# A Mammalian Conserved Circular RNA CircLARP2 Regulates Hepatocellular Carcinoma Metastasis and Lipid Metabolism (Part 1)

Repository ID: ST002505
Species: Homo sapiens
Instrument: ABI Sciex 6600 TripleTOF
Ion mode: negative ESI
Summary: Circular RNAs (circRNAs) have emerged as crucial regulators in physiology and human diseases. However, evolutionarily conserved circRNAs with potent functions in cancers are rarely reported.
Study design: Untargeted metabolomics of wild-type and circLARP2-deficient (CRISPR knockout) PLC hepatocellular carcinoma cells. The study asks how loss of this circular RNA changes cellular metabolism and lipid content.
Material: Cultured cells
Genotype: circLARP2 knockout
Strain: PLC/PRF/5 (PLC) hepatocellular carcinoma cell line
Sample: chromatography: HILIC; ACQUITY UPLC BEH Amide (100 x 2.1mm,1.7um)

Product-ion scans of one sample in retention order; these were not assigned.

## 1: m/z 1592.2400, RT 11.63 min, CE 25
abundant (33-100%): 281.250 / 743.609 / 744.612. less abundant (8-33%): 78.958 / 168.042 / 255.234 / 269.249 / 283.265 / 309.281 / 769.628 / 770.635 / 772.590 / 773.598. low abundance (0-8%): 282.255 / 329.251 / 688.583 / 1227.218 / 1324.388.

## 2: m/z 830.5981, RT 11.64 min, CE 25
abundant (33-100%): 770.629. less abundant (8-33%): 168.043 / 281.249. low abundance (0-8%): 78.958 / 769.627.

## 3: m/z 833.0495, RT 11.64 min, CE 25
abundant (33-100%): 255.234 / 281.250 / 283.265 / 772.589. less abundant (8-33%): 282.253 / 309.281 / 773.594. low abundance (0-8%): 168.043 / 256.237 / 284.268 / 310.285 / 508.343.

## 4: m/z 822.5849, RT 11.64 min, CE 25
abundant (33-100%): 255.234 / 281.249 / 283.265 / 772.591. less abundant (8-33%): 305.250 / 309.281. low abundance (0-8%): 210.762 / 307.264 / 331.268 / 566.953.

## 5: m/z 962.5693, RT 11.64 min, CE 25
abundant (33-100%): 89.024 / 101.024 / 174.956 / 916.675. less abundant (8-33%): 113.024 / 119.034 / 143.035 / 146.961 / 161.045 / 179.056 / 592.569 / 736.613 / 754.623. low abundance (0-8%): 87.008 / 118.965 / 131.034 / 282.249 / 311.297.

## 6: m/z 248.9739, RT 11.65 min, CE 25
abundant (33-100%): 248.974. low abundance (0-8%): 80.060 / 90.034 / 156.148.

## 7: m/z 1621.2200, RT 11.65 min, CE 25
abundant (33-100%): 281.249 / 283.265 / 772.589 / 773.592. less abundant (8-33%): 255.234 / 282.253 / 284.269 / 309.281. low abundance (0-8%): 168.042 / 224.070 / 256.237 / 310.284 / 508.344 / 832.611 / 833.616.

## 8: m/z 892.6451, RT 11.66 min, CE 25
abundant (33-100%): 355.266 / 832.627. less abundant (8-33%): 311.276 / 494.363. low abundance (0-8%): 102.133 / 145.151 / 496.544.

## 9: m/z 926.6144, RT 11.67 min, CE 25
abundant (33-100%): 112.985.

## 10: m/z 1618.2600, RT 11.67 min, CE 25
abundant (33-100%): 281.249 / 743.610 / 744.611 / 769.626 / 770.629. less abundant (8-33%): 78.958 / 168.043 / 282.252 / 309.280 / 772.592 / 773.589 / 798.599. low abundance (0-8%): 169.448 / 255.233 / 283.264 / 310.282 / 415.237 / 559.332.

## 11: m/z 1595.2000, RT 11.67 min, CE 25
abundant (33-100%): 255.233 / 281.250 / 282.252 / 283.265 / 746.572 / 747.578 / 772.590 / 773.595. less abundant (8-33%): 256.238 / 284.270 / 744.618. low abundance (0-8%): 109.139 / 176.066 / 228.329 / 266.607 / 508.341 / 846.286 / 1180.822.

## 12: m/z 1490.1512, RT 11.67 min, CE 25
abundant (33-100%): 281.249 / 702.546. less abundant (8-33%): 253.217 / 255.234 / 282.253 / 701.534. low abundance (0-8%): 254.222 / 256.238 / 283.256 / 301.902 / 420.290 / 438.300 / 700.533 / 703.553 / 949.818 / 1001.086 / 1419.082.

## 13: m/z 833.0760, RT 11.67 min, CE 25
abundant (33-100%): 281.250 / 283.265. less abundant (8-33%): 255.234 / 282.253 / 772.590 / 773.593. low abundance (0-8%): 168.043 / 284.269 / 309.281 / 508.345.

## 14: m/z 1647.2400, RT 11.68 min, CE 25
abundant (33-100%): 281.249. less abundant (8-33%): 282.253 / 283.265 / 309.281 / 772.589 / 773.592 / 798.606 / 799.608. low abundance (0-8%): 168.043 / 255.233 / 284.268 / 310.284 / 534.359.

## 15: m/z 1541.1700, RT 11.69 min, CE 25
abundant (33-100%): 281.249 / 303.235 / 307.265 / 726.546 / 727.545 / 752.562. less abundant (8-33%): 82.385 / 95.959 / 145.916 / 266.568 / 279.235 / 282.254 / 304.237 / 308.269 / 419.285 / 462.306 / 753.568 / 892.455.

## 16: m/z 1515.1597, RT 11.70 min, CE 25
abundant (33-100%): 281.250 / 307.265 / 726.546 / 727.551. less abundant (8-33%): 253.218 / 279.234 / 282.254 / 308.270. low abundance (0-8%): 255.233 / 280.238 / 309.947 / 418.276 / 436.285 / 462.302 / 464.312 / 465.324 / 700.526 / 701.537.

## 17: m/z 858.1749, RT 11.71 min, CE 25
abundant (33-100%): 281.250 / 309.281 / 798.605. low abundance (0-8%): 168.042 / 534.359.

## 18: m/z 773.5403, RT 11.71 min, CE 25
abundant (33-100%): 281.250 / 282.253. less abundant (8-33%): 283.265 / 284.269. low abundance (0-8%): 168.043 / 224.070 / 255.234 / 309.280 / 508.343 / 509.346.

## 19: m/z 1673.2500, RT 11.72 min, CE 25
abundant (33-100%): 281.250 / 798.605 / 799.609. less abundant (8-33%): 282.253 / 309.281 / 310.285. low abundance (0-8%): 168.043 / 253.219 / 534.359 / 858.624.

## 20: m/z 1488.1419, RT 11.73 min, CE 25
abundant (33-100%): 253.218 / 281.249 / 700.532. less abundant (8-33%): 255.235 / 436.283. low abundance (0-8%): 90.932 / 387.230 / 532.377 / 574.646.

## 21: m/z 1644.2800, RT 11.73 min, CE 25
abundant (33-100%): 795.643 / 796.645. less abundant (8-33%): 78.958 / 168.043 / 281.250 / 772.591. low abundance (0-8%): 282.253 / 283.265 / 769.626 / 770.631 / 773.590.

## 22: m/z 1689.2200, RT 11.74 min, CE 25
abundant (33-100%): 112.985. less abundant (8-33%): 281.250. low abundance (0-8%): 93.675 / 120.057 / 124.274 / 179.379 / 179.402 / 282.254 / 283.266 / 302.033 / 316.960 / 411.421 / 651.732 / 772.586 / 773.598 / 1368.294.

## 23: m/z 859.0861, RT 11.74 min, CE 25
abundant (33-100%): 281.249 / 309.281. less abundant (8-33%): 282.253 / 798.605 / 799.608. low abundance (0-8%): 168.043 / 310.284 / 534.360.

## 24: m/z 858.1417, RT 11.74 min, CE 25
abundant (33-100%): 281.250 / 309.281 / 798.604. low abundance (0-8%): 168.043 / 253.218 / 534.360 / 797.647.

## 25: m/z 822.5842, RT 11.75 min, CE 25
abundant (33-100%): 281.249 / 772.589. less abundant (8-33%): 283.266 / 303.234 / 311.298. low abundance (0-8%): 103.934 / 150.996 / 159.811 / 168.043 / 255.235 / 258.960 / 374.129 / 452.883 / 508.338.

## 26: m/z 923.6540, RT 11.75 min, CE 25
abundant (33-100%): 112.985. low abundance (0-8%): 82.868 / 84.882 / 90.913 / 404.841 / 414.246 / 415.281 / 533.500 / 795.643.

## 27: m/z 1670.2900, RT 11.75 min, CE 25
abundant (33-100%): 795.642 / 796.646. less abundant (8-33%): 78.958 / 168.043 / 281.249 / 301.904. low abundance (0-8%): 92.775 / 188.717 / 282.251 / 309.283 / 416.210 / 742.961 / 786.921 / 798.604 / 799.611 / 926.613 / 1287.568 / 1515.390.

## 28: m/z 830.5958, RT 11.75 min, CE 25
abundant (33-100%): 770.629. less abundant (8-33%): 168.043 / 281.250. low abundance (0-8%): 78.958 / 295.265 / 769.627.

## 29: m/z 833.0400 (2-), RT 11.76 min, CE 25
abundant (33-100%): 281.250 / 772.589. less abundant (8-33%): 282.253 / 283.265 / 773.593. low abundance (0-8%): 255.234 / 284.269 / 309.281 / 508.342.

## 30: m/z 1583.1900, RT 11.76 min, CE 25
abundant (33-100%): 283.265 / 305.250 / 331.266. less abundant (8-33%): 281.249 / 284.268 / 306.253 / 332.268 / 768.556 / 769.562 / 794.570 / 795.581. low abundance (0-8%): 78.958 / 305.292 / 422.815 / 480.312 / 727.552 / 772.577 / 909.701.
